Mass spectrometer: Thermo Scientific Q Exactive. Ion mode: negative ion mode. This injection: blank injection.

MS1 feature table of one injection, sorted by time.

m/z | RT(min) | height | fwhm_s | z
204.913 | 9.62 | 2.1e4 | 159 | -
240.871 | 9.63 | 1.1e5 | 19 | -
160.893 | 9.63 | 4.9e4 | 20 | -
173.009 | 9.63 | 3.5e4 | 21 | -
336.898 | 9.63 | 2.6e4 | 170 | -
125.024 | 9.63 | 2.2e4 | 19 | -
239.871 | 9.64 | 4.1e4 | 22 | -
120.041 | 9.65 | 3.2e4 | 125 | -
162.893 | 9.66 | 7.5e4 | 19 | -
234.872 | 9.66 | 6.8e4 | 19 | -
124.052 | 9.66 | 2.0e4 | 7 | -
187.025 | 9.67 | 3.2e4 | 15 | -
158.893 | 9.67 | 2.6e4 | 27 | -
164.895 | 9.68 | 2.9e4 | 21 | -
161.894 | 9.69 | 2.6e4 | 26 | -
91.030 | 9.70 | 2.3e4 | 10 | -
116.972 | 9.71 | 2.4e4 | 30 | -
175.025 | 9.72 | 9.5e4 | 16 | -
236.870 | 9.72 | 4.2e4 | 20 | -
238.870 | 9.73 | 7.5e4 | 24 | -
237.871 | 9.73 | 6.9e4 | 22 | -
186.113 | 9.73 | 2.1e4 | 6 | -
119.021 | 9.73 | 2.0e4 | 4 | -
213.015 | 9.74 | 2.1e4 | 39 | -
156.895 | 9.75 | 4.3e4 | 21 | -
89.991 | 9.76 | 2.0e4 | 6 | -
402.359 | 9.78 | 2.2e4 | 192 | -
91.030 | 9.78 | 2.0e4 | 7 | -
178.963 | 9.79 | 3.2e4 | 26 | -
254.961 | 9.80 | 2.3e4 | 109 | -
158.944 | 9.80 | 2.1e4 | 9 | -
141.071 | 9.81 | 5.7e4 | 5 | -
159.009 | 9.81 | 3.1e4 | 114 | -
119.020 | 9.82 | 2.4e4 | 11 | -
127.051 | 9.82 | 2.1e4 | 13 | -
172.098 | 9.84 | 2.8e4 | 156 | -
91.030 | 9.84 | 2.3e4 | 4 | -
156.944 | 9.86 | 2.8e4 | 5 | -
297.153 | 9.86 | 2.5e4 | 209 | -
141.070 | 9.87 | 6.2e4 | 16 | -
106.024 | 9.87 | 4.1e4 | 21 | -
155.064 | 9.87 | 2.8e4 | 31 | -
300.968 | 9.87 | 2.1e4 | 68 | -
316.890 | 9.89 | 2.7e4 | 17 | -
196.904 | 9.90 | 4.2e4 | 17 | -
220.913 | 9.90 | 2.8e4 | 11 | -
193.108 | 9.90 | 2.0e4 | 14 | -
132.900 | 9.91 | 5.6e4 | 16 | -
196.902 | 9.91 | 5.3e4 | 20 | -
178.903 | 9.91 | 2.1e4 | 14 | -
192.911 | 9.92 | 1.2e5 | 19 | -
314.930 | 9.92 | 2.4e4 | 21 | -
186.113 | 9.92 | 2.0e4 | 10 | -
174.934 | 9.93 | 4.3e4 | 15 | -
106.041 | 9.94 | 1.3e5 | 5 | -
196.910 | 9.94 | 4.0e4 | 18 | -
91.030 | 9.94 | 2.7e4 | 9 | -
218.942 | 9.94 | 2.3e4 | 16 | -
107.036 | 9.94 | 2.1e4 | 8 | -
159.939 | 9.96 | 1.0e5 | 18 | -
237.953 | 9.96 | 3.9e4 | 16 | -
273.883 | 9.96 | 3.5e4 | 18 | -
118.927 | 9.97 | 1.2e5 | 15 | -
135.895 | 9.97 | 1.0e5 | 18 | -
216.854 | 9.97 | 5.5e4 | 10 | -
116.969 | 9.97 | 3.9e4 | 15 | -
160.935 | 9.98 | 1.2e5 | 19 | -
201.906 | 9.98 | 5.2e4 | 21 | -
105.955 | 9.98 | 3.9e4 | 27 | -
137.892 | 9.98 | 3.4e4 | 16 | -
119.050 | 9.98 | 3.0e4 | 12 | -
119.048 | 9.98 | 2.6e4 | 6 | -
271.228 | 9.98 | 2.1e4 | 24 | -
150.056 | 9.98 | 2.1e4 | 28 | -
124.052 | 9.98 | 2.0e4 | 33 | -
115.921 | 9.99 | 1.4e5 | 19 | -
162.914 | 9.99 | 4.0e4 | 16 | -
100.926 | 9.99 | 3.5e4 | 16 | -
156.944 | 9.99 | 3.3e4 | 11 | -
125.097 | 9.99 | 2.2e4 | 55 | -
132.923 | 10.01 | 4.7e4 | 19 | -
200.945 | 10.03 | 4.0e4 | 4 | -
136.893 | 10.03 | 2.3e4 | 17 | -
105.019 | 10.05 | 4.8e4 | 13 | -
91.030 | 10.05 | 2.2e4 | 10 | -
116.889 | 10.05 | 2.1e4 | 5 | -
144.111 | 10.10 | 2.0e4 | 53 | -
200.945 | 10.11 | 2.4e4 | 6 | -
186.113 | 10.11 | 2.1e4 | 48 | -
249.149 | 10.12 | 2.1e4 | 55 | -
229.144 | 10.12 | 2.0e4 | 33 | -
121.074 | 10.17 | 2.2e4 | 9 | -
141.071 | 10.19 | 6.3e4 | 13 | -
106.025 | 10.19 | 3.9e4 | 19 | -
91.030 | 10.20 | 2.2e4 | 9 | -
96.976 | 10.21 | 1.1e5 | 133 | -
140.964 | 10.21 | 6.0e4 | 16 | -
98.972 | 10.21 | 4.7e4 | 81 | -
258.921 | 10.31 | 3.1e4 | 144 | -
298.913 | 10.32 | 2.7e4 | 136 | -
279.961 | 10.32 | 2.1e4 | 46 | -
123.027 | 10.33 | 3.6e4 | 84 | -
144.111 | 10.33 | 2.1e4 | 10 | -
185.963 | 10.33 | 2.1e4 | 132 | -
273.917 | 10.33 | 2.0e4 | 50 | -
140.964 | 10.34 | 5.9e4 | 10 | -
123.035 | 10.34 | 2.2e4 | 12 | -
134.025 | 10.34 | 2.1e4 | 66 | -
198.954 | 10.38 | 7.5e4 | 202 | -
157.994 | 10.38 | 2.4e4 | 75 | -
135.045 | 10.41 | 1.0e5 | 46 | -
119.049 | 10.41 | 2.2e4 | 5 | -
146.908 | 10.43 | 2.9e4 | 29 | -
276.931 | 10.45 | 6.2e4 | 152 | -
185.154 | 10.45 | 5.2e4 | 201 | -
201.021 | 10.45 | 2.3e4 | 123 | -
197.958 | 10.46 | 2.4e4 | 148 | -
119.049 | 10.48 | 2.1e4 | 8 | -
105.955 | 10.52 | 3.2e4 | 6 | -
119.020 | 10.53 | 2.3e4 | 16 | -
135.045 | 10.55 | 9.2e4 | 9 | -
213.015 | 10.55 | 2.2e4 | 57 | -
357.938 | 10.55 | 2.0e4 | 138 | -
267.090 | 10.56 | 2.2e4 | 213 | -
339.927 | 10.58 | 3.0e4 | 132 | -
165.020 | 10.59 | 5.8e4 | 198 | -
140.964 | 10.61 | 3.8e4 | 4 | -
343.898 | 10.62 | 2.6e4 | 154 | -
155.064 | 10.63 | 2.9e4 | 71 | -
78.919 | 10.63 | 2.0e4 | 41 | -
141.071 | 10.64 | 6.2e4 | 4 | -
123.035 | 10.65 | 2.4e4 | 21 | -
135.045 | 10.70 | 9.6e4 | 26 | -
141.071 | 10.72 | 5.8e4 | 6 | -
146.908 | 10.74 | 2.7e4 | 12 | -
194.940 | 10.74 | 2.6e4 | 13 | -
91.030 | 10.74 | 2.0e4 | 18 | -
80.917 | 10.76 | 2.3e4 | 235 | -
100.986 | 10.80 | 9.0e4 | 193 | -
313.078 | 10.83 | 2.1e4 | 15 | -
106.025 | 10.84 | 3.8e4 | 5 | -
155.064 | 10.84 | 2.6e4 | 4 | -
114.056 | 10.89 | 2.2e4 | 97 | -
103.015 | 10.89 | 2.0e4 | 19 | -
214.939 | 10.90 | 2.1e4 | 21 | -
141.071 | 10.92 | 6.1e4 | 13 | -
223.028 | 10.92 | 2.0e4 | 60 | -
106.024 | 10.93 | 4.2e4 | 22 | -
172.142 | 10.93 | 2.2e4 | 145 | -
105.955 | 10.94 | 3.7e4 | 13 | -
91.030 | 10.94 | 2.3e4 | 13 | -
140.964 | 10.95 | 5.6e4 | 12 | -
123.036 | 10.95 | 2.7e4 | 11 | -
154.940 | 10.95 | 2.4e4 | 4 | -
121.014 | 10.96 | 3.1e4 | 5 | -
119.050 | 10.97 | 2.5e4 | 13 | -
141.092 | 11.04 | 2.1e4 | 176 | -
151.043 | 11.12 | 3.6e4 | 165 | -
177.092 | 11.12 | 2.4e4 | 201 | -
156.067 | 11.13 | 2.3e4 | 10 | -
91.030 | 11.13 | 2.0e4 | 10 | -
135.045 | 11.14 | 1.0e5 | 10 | -
154.939 | 11.14 | 2.9e4 | 16 | -
194.940 | 11.14 | 2.1e4 | 20 | -
352.213 | 11.18 | 2.6e4 | 7 | -
183.037 | 11.18 | 2.3e4 | 177 | -
129.031 | 11.18 | 2.0e4 | 64 | -
116.973 | 11.19 | 2.4e4 | 99 | -
124.052 | 11.19 | 2.3e4 | 37 | -
89.051 | 11.19 | 2.2e4 | 116 | -
106.041 | 11.20 | 1.2e5 | 3 | -
105.019 | 11.20 | 4.0e4 | 71 | -
105.046 | 11.20 | 2.4e4 | 23 | -
91.030 | 11.20 | 2.3e4 | 10 | -
154.015 | 11.22 | 2.0e4 | 47 | -
120.041 | 11.23 | 3.1e4 | 51 | -
251.148 | 11.23 | 2.1e4 | 212 | -
288.008 | 11.26 | 2.0e4 | 66 | -
197.093 | 11.27 | 2.3e4 | 20 | -
135.045 | 11.29 | 8.6e4 | 7 | -
140.964 | 11.30 | 5.4e4 | 10 | -
91.030 | 11.31 | 2.1e4 | 11 | -
119.076 | 11.37 | 1.7e5 | 2 | -
299.201 | 11.38 | 2.4e4 | 197 | -
135.045 | 11.39 | 9.8e4 | 31 | -
123.036 | 11.39 | 2.8e4 | 10 | -
141.071 | 11.40 | 6.5e4 | 22 | -
106.025 | 11.40 | 4.1e4 | 22 | -
283.932 | 11.40 | 2.1e4 | 148 | -
105.955 | 11.41 | 3.7e4 | 5 | -
223.028 | 11.43 | 2.1e4 | 55 | -
126.936 | 11.43 | 2.1e4 | 53 | -
193.108 | 11.48 | 2.0e4 | 18 | -
200.174 | 11.50 | 2.5e4 | 192 | -
157.994 | 11.52 | 2.2e4 | 74 | -
105.954 | 11.54 | 4.0e4 | 26 | -
154.940 | 11.54 | 2.9e4 | 29 | -
241.018 | 11.54 | 2.0e4 | 47 | -
155.063 | 11.58 | 2.9e4 | 13 | -
140.964 | 11.59 | 4.0e4 | 9 | -
194.940 | 11.59 | 2.2e4 | 21 | -
85.004 | 11.59 | 2.0e4 | 7 | -
156.998 | 11.60 | 1.2e5 | 126 | -
201.021 | 11.60 | 2.3e4 | 20 | -
91.030 | 11.60 | 2.0e4 | 9 | -
140.963 | 11.61 | 6.6e4 | 4 | -
141.071 | 11.64 | 6.7e4 | 6 | -
106.024 | 11.64 | 4.2e4 | 10 | -
127.051 | 11.68 | 2.0e4 | 136 | -
125.097 | 11.69 | 2.1e4 | 37 | -
156.998 | 11.72 | 1.1e5 | 2 | -
118.994 | 11.73 | 1.2e5 | 4 | -
278.920 | 11.73 | 2.5e4 | 83 | -
144.111 | 11.73 | 2.4e4 | 129 | -
178.961 | 11.73 | 2.0e4 | 56 | -
146.908 | 11.75 | 3.0e4 | 29 | -
134.973 | 11.77 | 2.6e4 | 199 | -
176.984 | 11.78 | 3.4e4 | 171 | -
205.160 | 11.79 | 7.8e4 | 66 | -
181.938 | 11.79 | 2.1e4 | 59 | -
91.029 | 11.80 | 2.0e4 | 7 | -
114.056 | 11.83 | 2.0e4 | 26 | -
107.036 | 11.86 | 2.5e4 | 32 | -
91.030 | 11.87 | 2.1e4 | 8 | -
160.061 | 11.87 | 2.0e4 | 31 | -
199.170 | 11.88 | 1.7e5 | 213 | -
201.021 | 11.88 | 2.1e4 | 4 | -
141.071 | 11.89 | 6.6e4 | 12 | -
106.025 | 11.89 | 4.2e4 | 17 | -
155.064 | 11.89 | 2.9e4 | 17 | -
95.010 | 11.89 | 1.9e4 | 60 | -
185.963 | 11.93 | 2.2e4 | 39 | -
123.035 | 11.93 | 2.2e4 | 5 | -
156.998 | 11.98 | 1.2e5 | 4 | -
135.045 | 11.98 | 9.8e4 | 14 | -
140.964 | 11.99 | 4.3e4 | 3 | -
159.939 | 12.06 | 2.2e4 | 75 | -
105.954 | 12.07 | 3.9e4 | 14 | -
132.868 | 12.09 | 2.2e4 | 152 | -
266.925 | 12.11 | 2.4e4 | 175 | -
141.071 | 12.15 | 5.9e4 | 3 | -
91.030 | 12.16 | 2.1e4 | 4 | -
156.998 | 12.17 | 1.2e5 | 5 | -
182.989 | 12.17 | 6.2e4 | 249 | -
119.049 | 12.17 | 2.5e4 | 10 | -
243.921 | 12.18 | 2.0e4 | 56 | -
141.070 | 12.20 | 6.5e4 | 3 | -
91.030 | 12.20 | 2.0e4 | 2 | -
156.998 | 12.30 | 1.2e5 | 33 | -
214.939 | 12.30 | 2.1e4 | 73 | -
201.021 | 12.31 | 2.5e4 | 23 | -
119.020 | 12.31 | 2.4e4 | 34 | -
119.049 | 12.32 | 2.0e4 | 7 | -
154.940 | 12.35 | 2.1e4 | 5 | -
135.045 | 12.37 | 9.5e4 | 30 | -
224.916 | 12.37 | 3.8e4 | 106 | -
155.064 | 12.38 | 2.7e4 | 16 | -
241.018 | 12.39 | 2.1e4 | 52 | -
180.958 | 12.40 | 2.7e4 | 214 | -
140.963 | 12.41 | 7.5e4 | 10 | -
123.036 | 12.41 | 2.2e4 | 20 | -
364.961 | 12.42 | 2.3e4 | 33 | -
91.030 | 12.43 | 2.1e4 | 7 | -
121.073 | 12.47 | 2.1e4 | 15 | -
240.947 | 12.48 | 2.8e4 | 157 | -
286.003 | 12.49 | 2.4e4 | 159 | -
119.048 | 12.49 | 2.3e4 | 16 | -
141.071 | 12.52 | 6.3e4 | 3 | -
83.033 | 12.52 | 2.0e4 | 136 | -
278.921 | 12.53 | 2.4e4 | 13 | -
141.070 | 12.55 | 7.5e4 | 3 | -
106.024 | 12.55 | 4.9e4 | 3 | -
155.064 | 12.55 | 2.6e4 | 7 | -
365.031 | 12.56 | 3.2e4 | 41 | -
203.929 | 12.56 | 3.1e4 | 113 | -
285.932 | 12.57 | 3.6e4 | 45 | -
260.963 | 12.57 | 3.3e4 | 41 | -
181.938 | 12.57 | 2.0e4 | 29 | -
105.954 | 12.58 | 5.1e4 | 10 | -
179.035 | 12.58 | 2.0e4 | 7 | -
140.963 | 12.59 | 8.0e4 | 12 | -
134.025 | 12.59 | 2.2e4 | 50 | -
152.046 | 12.59 | 2.2e4 | 8 | -
91.030 | 12.60 | 2.1e4 | 10 | -
135.045 | 12.61 | 9.2e4 | 5 | -
141.071 | 12.62 | 7.0e4 | 5 | -
106.025 | 12.62 | 4.6e4 | 5 | -
140.964 | 12.64 | 6.4e4 | 4 | -
98.974 | 12.64 | 2.4e4 | 47 | -
135.045 | 12.65 | 8.3e4 | 2 | -
218.006 | 12.65 | 4.8e4 | 44 | -
259.118 | 12.65 | 2.1e4 | 132 | -
197.082 | 12.65 | 2.0e4 | 30 | -
146.908 | 12.66 | 3.2e4 | 29 | -
143.035 | 12.67 | 4.4e4 | 14 | -
171.066 | 12.68 | 1.6e5 | 5 | -
173.082 | 12.68 | 1.5e5 | 4 | -
158.082 | 12.68 | 1.5e5 | 2 | -
187.097 | 12.68 | 1.4e5 | 5 | -
185.082 | 12.68 | 1.3e5 | 15 | -
72.993 | 12.68 | 1.2e5 | 4 | -
224.165 | 12.68 | 1.0e5 | 4 | -
211.097 | 12.68 | 1.0e5 | 4 | -
172.098 | 12.68 | 1.0e5 | 2 | -
145.087 | 12.68 | 1.0e5 | 2 | -
159.103 | 12.68 | 9.5e4 | 6 | -
346.260 | 12.68 | 9.1e4 | 4 | -
186.113 | 12.68 | 8.7e4 | 7 | -
173.118 | 12.68 | 8.3e4 | 3 | -
110.036 | 12.68 | 8.2e4 | 9 | -
269.212 | 12.68 | 8.1e4 | 7 | -
253.144 | 12.68 | 7.1e4 | 11 | -
181.091 | 12.68 | 6.7e4 | 2 | -
147.066 | 12.68 | 5.9e4 | 4 | -
113.061 | 12.68 | 5.8e4 | 7 | -
199.097 | 12.68 | 5.8e4 | 11 | -
124.052 | 12.68 | 5.8e4 | 8 | -
112.999 | 12.68 | 5.4e4 | 11 | -
167.071 | 12.68 | 5.3e4 | 13 | -
201.113 | 12.68 | 5.3e4 | 7 | -
214.145 | 12.68 | 4.8e4 | 11 | -
139.051 | 12.68 | 4.7e4 | 15 | -
171.077 | 12.68 | 4.4e4 | 5 | -
107.036 | 12.68 | 4.4e4 | 8 | -
125.036 | 12.68 | 4.4e4 | 15 | -
187.134 | 12.68 | 3.9e4 | 9 | -
215.015 | 12.68 | 3.8e4 | 9 | -
227.129 | 12.68 | 3.8e4 | 4 | -
118.051 | 12.68 | 3.7e4 | 9 | -
112.015 | 12.68 | 3.7e4 | 5 | -
243.123 | 12.68 | 3.4e4 | 7 | -
210.150 | 12.68 | 3.3e4 | 4 | -
215.129 | 12.68 | 3.2e4 | 12 | -
241.144 | 12.68 | 3.2e4 | 10 | -
165.067 | 12.68 | 3.2e4 | 13 | -
183.066 | 12.68 | 3.2e4 | 45 | -
97.066 | 12.68 | 3.2e4 | 15 | -
149.046 | 12.68 | 3.1e4 | 27 | -
138.056 | 12.68 | 3.1e4 | 7 | -
179.071 | 12.68 | 3.1e4 | 7 | -
271.228 | 12.68 | 3.0e4 | 8 | -
127.051 | 12.68 | 2.9e4 | 44 | -
154.051 | 12.68 | 2.9e4 | 7 | -
352.213 | 12.68 | 2.9e4 | 9 | -
160.061 | 12.68 | 2.8e4 | 13 | -
213.113 | 12.68 | 2.8e4 | 15 | -
217.108 | 12.68 | 2.8e4 | 19 | -
161.036 | 12.68 | 2.7e4 | 18 | -
140.035 | 12.68 | 2.7e4 | 9 | -
155.046 | 12.68 | 2.7e4 | 16 | -
169.051 | 12.68 | 2.7e4 | 14 | -
138.031 | 12.68 | 2.6e4 | 10 | -
92.034 | 12.68 | 2.6e4 | 16 | -
184.098 | 12.68 | 2.5e4 | 5 | -
141.092 | 12.68 | 2.5e4 | 18 | -
162.020 | 12.68 | 2.4e4 | 8 | -
185.093 | 12.68 | 2.4e4 | 6 | -
229.144 | 12.68 | 2.3e4 | 33 | -
220.082 | 12.68 | 2.2e4 | 16 | -
209.154 | 12.68 | 2.2e4 | 8 | -
200.129 | 12.68 | 2.2e4 | 13 | -
156.067 | 12.68 | 2.2e4 | 29 | -
126.031 | 12.68 | 2.1e4 | 34 | -
195.077 | 12.68 | 2.1e4 | 9 | -
257.139 | 12.68 | 2.1e4 | 5 | -
129.031 | 12.68 | 2.0e4 | 35 | -
153.067 | 12.68 | 2.0e4 | 6 | -
197.093 | 12.69 | 6.7e4 | 15 | -
299.006 | 12.69 | 2.9e4 | 38 | -
135.045 | 12.71 | 8.2e4 | 3 | -
105.954 | 12.73 | 4.9e4 | 16 | -
135.045 | 12.74 | 8.7e4 | 7 | -
140.964 | 12.75 | 6.1e4 | 4 | -
203.030 | 12.76 | 3.0e4 | 34 | -
141.071 | 12.77 | 7.5e4 | 7 | -
106.025 | 12.77 | 5.1e4 | 7 | -
254.958 | 12.77 | 2.5e4 | 52 | -
213.015 | 12.78 | 2.3e4 | 100 | -
342.966 | 12.79 | 2.2e4 | 49 | -
156.998 | 12.82 | 1.0e5 | 4 | -
141.071 | 12.82 | 5.6e4 | 10 | -
106.025 | 12.82 | 4.1e4 | 10 | -
276.940 | 12.82 | 2.4e4 | 53 | -
123.036 | 12.82 | 2.2e4 | 12 | -
97.001 | 12.82 | 2.1e4 | 5 | -
155.064 | 12.82 | 2.0e4 | 5 | -
140.035 | 12.83 | 2.4e4 | 8 | -
145.067 | 12.83 | 2.3e4 | 8 | -
364.961 | 12.84 | 2.2e4 | 24 | -
91.030 | 12.86 | 2.1e4 | 13 | -
263.950 | 12.87 | 4.3e4 | 251 | -
156.067 | 12.87 | 2.0e4 | 21 | -
205.072 | 12.89 | 2.0e4 | 23 | -
129.019 | 12.90 | 8.3e4 | 30 | -
135.045 | 12.91 | 8.4e4 | 5 | -
154.014 | 12.92 | 2.3e4 | 238 | -
159.030 | 12.92 | 2.0e4 | 28 | -
180.030 | 12.92 | 2.0e4 | 155 | -
119.077 | 12.93 | 1.6e5 | 5 | -
179.056 | 12.93 | 3.6e4 | 14 | -
